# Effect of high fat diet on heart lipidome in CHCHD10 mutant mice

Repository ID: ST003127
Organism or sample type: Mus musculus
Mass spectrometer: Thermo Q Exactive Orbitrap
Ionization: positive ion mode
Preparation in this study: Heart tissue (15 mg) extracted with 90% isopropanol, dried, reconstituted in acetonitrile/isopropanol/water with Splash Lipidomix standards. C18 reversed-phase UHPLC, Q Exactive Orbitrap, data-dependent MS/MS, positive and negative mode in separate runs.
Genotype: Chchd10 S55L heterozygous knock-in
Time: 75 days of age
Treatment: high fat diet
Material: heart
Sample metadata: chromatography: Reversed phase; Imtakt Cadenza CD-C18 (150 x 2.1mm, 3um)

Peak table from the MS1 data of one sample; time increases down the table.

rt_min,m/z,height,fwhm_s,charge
25.45,869.7923,2.9e6,8,1
25.45,895.8079,2.2e6,10,1
25.45,563.5392,1.4e6,10,1
25.45,847.8106,1.1e6,8,1
25.45,948.9319,6.6e5,8,1
25.45,899.8402,4.2e5,10,-
25.45,736.0620,3.8e5,122,-
25.45,570.4577,2.6e5,124,-
25.45,698.2538,2.1e5,18,-
25.47,991.8656,1.5e6,12,1
25.47,664.9459,4.1e5,122,-
25.47,661.6127,3.0e5,8,-
25.47,1050.8271,2.5e5,7,-
25.49,838.8215,4.7e6,8,1
25.49,565.5548,4.0e6,8,1
25.49,965.8489,3.0e6,10,1
25.49,992.9009,1.5e6,10,1
25.49,1044.9868,1.2e6,11,1
25.49,391.2841,8.6e5,133,-
25.49,843.7773,8.4e5,10,1
25.49,593.5854,7.9e5,12,1
25.49,1030.9718,7.2e5,17,1
25.49,821.7929,5.3e5,5,1
25.49,537.5227,4.8e5,8,1
25.49,974.9500,4.2e5,11,-
25.49,992.7484,3.7e5,24,-
25.49,1133.0365,3.4e5,23,1
25.49,981.8231,3.3e5,11,1
25.49,997.8531,3.3e5,10,1
25.49,680.4805,3.0e5,117,-
25.49,1028.9558,2.8e5,14,1
25.49,1007.8378,2.5e5,7,-
25.49,846.2928,2.1e5,19,-
25.49,1073.0097,2.0e5,7,-
25.49,313.2735,2.0e5,77,-
25.51,939.8327,4.7e6,8,1
25.51,1018.9712,1.6e6,8,1
25.51,532.4112,8.6e5,139,-
25.51,1005.9599,7.9e5,8,1
25.51,955.8068,6.2e5,10,1
